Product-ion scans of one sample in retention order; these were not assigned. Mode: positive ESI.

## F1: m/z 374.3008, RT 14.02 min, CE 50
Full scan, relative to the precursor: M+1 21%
(159.524, 60)|(228.419, 100)

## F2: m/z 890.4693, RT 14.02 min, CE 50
(553.317, 81)|(860.445, 100)

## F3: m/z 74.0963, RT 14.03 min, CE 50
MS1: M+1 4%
(46.065, 12)|(74.096, 100)

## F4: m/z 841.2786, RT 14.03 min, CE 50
(1346.083, 81)|(1963.094, 75)|(3031.119, 87)|(3270.182, 100)

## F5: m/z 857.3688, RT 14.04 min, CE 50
(839.427, 100)

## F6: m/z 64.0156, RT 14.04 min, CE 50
(49.269, 92)|(53.894, 100)|(62.466, 83)

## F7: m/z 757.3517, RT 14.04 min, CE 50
(400.239, 95)|(415.041, 100)|(452.473, 91)|(457.368, 97)|(468.902, 96)|
(485.681, 86)|(578.469, 95)|(607.861, 89)|(701.974, 88)|(709.847, 91)

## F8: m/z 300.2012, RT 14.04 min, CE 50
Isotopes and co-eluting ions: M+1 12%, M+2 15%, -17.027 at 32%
(68.605, 96)|(78.107, 97)|(84.807, 100)|(94.337, 99)

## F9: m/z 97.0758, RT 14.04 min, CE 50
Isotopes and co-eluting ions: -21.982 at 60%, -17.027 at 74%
(46.125, 13)|(97.076, 100)

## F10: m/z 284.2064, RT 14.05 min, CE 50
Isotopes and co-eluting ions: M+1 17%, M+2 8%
(64.886, 100)|(83.031, 96)|(122.844, 93)|(246.806, 97)

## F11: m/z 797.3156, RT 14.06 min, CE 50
(671.615, 100)

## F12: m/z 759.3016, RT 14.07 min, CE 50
(518.006, 100)|(569.449, 90)

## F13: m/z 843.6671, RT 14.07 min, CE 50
(843.780, 100)|(1054.605, 77)

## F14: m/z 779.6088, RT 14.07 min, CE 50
(426.409, 84)|(477.744, 98)|(499.005, 100)

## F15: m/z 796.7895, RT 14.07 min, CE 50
(500.017, 100)

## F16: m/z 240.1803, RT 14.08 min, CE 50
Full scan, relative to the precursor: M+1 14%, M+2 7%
(52.068, 77)|(55.975, 84)|(59.031, 83)|(163.088, 87)|(216.171, 100)

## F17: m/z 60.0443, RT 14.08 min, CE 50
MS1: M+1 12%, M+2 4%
(42.034, 2)|(43.018, 38)|(55.086, 1)|(60.044, 100)

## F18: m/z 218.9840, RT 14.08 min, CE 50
(75.634, 89)|(101.502, 97)|(154.943, 88)|(210.021, 100)

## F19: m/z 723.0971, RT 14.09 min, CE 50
(84.081, 67)|(84.360, 39)|(110.071, 100)|(112.598, 41)|(116.247, 50)

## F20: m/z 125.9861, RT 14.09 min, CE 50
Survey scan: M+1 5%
(57.759, 43)|(66.450, 53)|(73.166, 45)|(84.960, 79)|(87.031, 44)|
(108.045, 100)

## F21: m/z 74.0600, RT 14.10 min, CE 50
(46.065, 100)|(74.060, 6)

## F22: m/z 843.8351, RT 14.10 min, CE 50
(546.172, 100)|(717.138, 88)

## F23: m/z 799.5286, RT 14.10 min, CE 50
(416.117, 97)|(515.246, 90)|(518.863, 87)|(640.313, 97)|(670.997, 92)|
(708.740, 93)|(711.648, 97)|(717.878, 100)|(729.513, 90)|(759.120, 98)

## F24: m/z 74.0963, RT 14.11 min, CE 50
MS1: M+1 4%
(46.065, 10)|(74.096, 100)

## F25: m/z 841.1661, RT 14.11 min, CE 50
(481.557, 43)|(654.358, 100)

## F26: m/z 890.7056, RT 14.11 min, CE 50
(478.223, 90)|(518.640, 94)|(685.706, 100)

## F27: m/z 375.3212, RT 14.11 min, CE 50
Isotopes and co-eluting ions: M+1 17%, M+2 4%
(54.061, 95)|(75.659, 77)|(108.285, 72)|(228.413, 100)|(228.437, 100)|
(360.175, 80)

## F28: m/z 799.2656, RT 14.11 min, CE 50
(799.376, 100)|(3103.476, 96)

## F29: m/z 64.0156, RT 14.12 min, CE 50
(40.067, 100)

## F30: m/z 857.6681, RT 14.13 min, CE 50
(581.950, 90)|(740.714, 100)|(801.147, 88)

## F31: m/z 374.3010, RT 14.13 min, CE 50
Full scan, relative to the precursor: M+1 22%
(79.152, 96)|(100.189, 91)|(108.565, 99)|(112.478, 95)|(200.384, 94)|
(341.641, 100)

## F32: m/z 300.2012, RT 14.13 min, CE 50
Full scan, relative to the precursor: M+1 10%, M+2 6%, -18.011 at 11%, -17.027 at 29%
(60.021, 89)|(73.893, 78)|(84.367, 100)|(99.427, 89)|(153.978, 97)|
(171.543, 84)|(172.673, 86)

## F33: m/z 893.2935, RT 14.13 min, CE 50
(952.538, 100)|(960.586, 96)|(972.825, 84)

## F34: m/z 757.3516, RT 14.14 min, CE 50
(404.786, 100)

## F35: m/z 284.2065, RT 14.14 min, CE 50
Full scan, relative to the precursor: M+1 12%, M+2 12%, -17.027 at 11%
(104.397, 100)|(146.932, 89)|(185.519, 93)|(220.251, 89)|(278.710, 82)

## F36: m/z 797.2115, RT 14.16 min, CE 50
(533.396, 100)|(607.279, 93)

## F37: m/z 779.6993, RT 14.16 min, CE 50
(431.766, 81)|(456.570, 72)|(474.778, 82)|(508.020, 83)|(511.097, 81)|
(538.806, 90)|(734.755, 100)

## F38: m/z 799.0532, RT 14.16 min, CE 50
(657.731, 100)

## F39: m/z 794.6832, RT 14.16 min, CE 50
(170.453, 84)|(258.884, 100)|(261.353, 95)

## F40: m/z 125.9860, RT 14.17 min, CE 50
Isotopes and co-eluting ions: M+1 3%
(63.915, 46)|(71.018, 49)|(84.960, 100)|(108.044, 83)

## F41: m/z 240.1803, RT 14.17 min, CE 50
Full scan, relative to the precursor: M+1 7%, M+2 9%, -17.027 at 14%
(94.163, 100)|(97.680, 80)|(144.017, 75)

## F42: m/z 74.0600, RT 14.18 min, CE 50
(46.065, 100)|(74.060, 5)

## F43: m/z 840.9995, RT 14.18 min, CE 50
(599.166, 100)

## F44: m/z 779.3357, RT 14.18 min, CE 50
(424.646, 90)|(441.170, 97)|(449.468, 99)|(455.683, 85)|(487.193, 98)|
(510.306, 100)|(541.635, 86)|(568.399, 91)|(679.956, 92)|(753.149, 91)

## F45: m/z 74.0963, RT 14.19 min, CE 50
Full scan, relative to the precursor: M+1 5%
(46.065, 11)|(74.096, 100)

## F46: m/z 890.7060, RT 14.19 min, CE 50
(654.364, 52)|(767.445, 100)|(772.411, 67)|(813.434, 60)|(820.473, 55)

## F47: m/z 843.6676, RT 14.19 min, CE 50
(401.631, 96)|(403.161, 85)|(444.575, 85)|(492.274, 90)|(519.283, 91)|
(538.677, 100)|(639.772, 95)|(707.350, 92)|(752.586, 86)|(773.355, 94)

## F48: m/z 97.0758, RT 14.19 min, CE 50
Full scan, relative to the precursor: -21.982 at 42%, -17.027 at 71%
(97.076, 100)

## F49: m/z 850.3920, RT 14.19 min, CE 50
(98.271, 29)|(110.072, 100)|(120.081, 45)|(187.251, 25)|(355.376, 28)

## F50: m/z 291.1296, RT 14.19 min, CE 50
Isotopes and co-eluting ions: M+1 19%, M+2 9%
(69.962, 38)|(70.065, 100)|(152.087, 39)|(282.811, 41)|(291.129, 35)

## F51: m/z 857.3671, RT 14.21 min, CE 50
(402.601, 97)|(422.640, 97)|(483.016, 93)|(568.538, 94)|(654.342, 88)|
(667.186, 89)|(723.481, 100)|(743.617, 91)|(825.405, 95)|(841.394, 94)

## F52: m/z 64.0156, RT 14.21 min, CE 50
(53.547, 99)|(55.313, 100)

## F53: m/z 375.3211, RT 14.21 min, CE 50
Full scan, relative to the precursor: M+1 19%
(55.521, 82)|(62.309, 75)|(99.393, 91)|(108.825, 84)|(180.863, 91)|
(195.361, 92)|(228.420, 100)

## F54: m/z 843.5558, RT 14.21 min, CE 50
(841.715, 100)

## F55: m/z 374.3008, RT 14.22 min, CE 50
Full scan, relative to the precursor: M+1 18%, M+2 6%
(56.772, 63)|(58.732, 68)|(59.477, 67)|(75.489, 60)|(77.845, 63)|
(105.131, 63)|(136.502, 62)|(163.261, 68)|(228.415, 100)|(277.363, 70)

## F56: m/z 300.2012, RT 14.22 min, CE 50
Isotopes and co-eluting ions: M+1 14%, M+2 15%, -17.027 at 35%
(68.249, 84)|(89.060, 97)|(138.695, 96)|(210.105, 100)|(241.496, 95)|
(276.921, 83)

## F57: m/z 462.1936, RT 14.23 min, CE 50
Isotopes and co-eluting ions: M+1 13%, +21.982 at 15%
(61.685, 83)|(66.665, 83)|(95.238, 100)

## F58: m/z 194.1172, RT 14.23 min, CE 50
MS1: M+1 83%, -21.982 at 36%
(58.065, 24)|(107.049, 18)|(135.044, 100)|(194.117, 46)

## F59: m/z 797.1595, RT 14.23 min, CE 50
(490.075, 74)|(493.615, 67)|(522.279, 67)|(566.049, 72)|(627.702, 74)|
(662.058, 99)|(666.334, 71)|(735.573, 69)|(794.600, 91)|(794.758, 100)

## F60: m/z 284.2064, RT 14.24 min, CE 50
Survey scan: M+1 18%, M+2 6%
(55.803, 100)|(57.227, 96)|(57.497, 92)|(59.088, 97)|(86.189, 98)|
(92.435, 89)|(115.535, 92)|(156.412, 90)|(221.689, 95)

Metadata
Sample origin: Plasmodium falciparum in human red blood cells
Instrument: Thermo Orbitrap Exploris 240
Strain: PfD7-GFP
Health: infected
Material: red blood cells
Dose: 41 µM
Time: 8 h
Run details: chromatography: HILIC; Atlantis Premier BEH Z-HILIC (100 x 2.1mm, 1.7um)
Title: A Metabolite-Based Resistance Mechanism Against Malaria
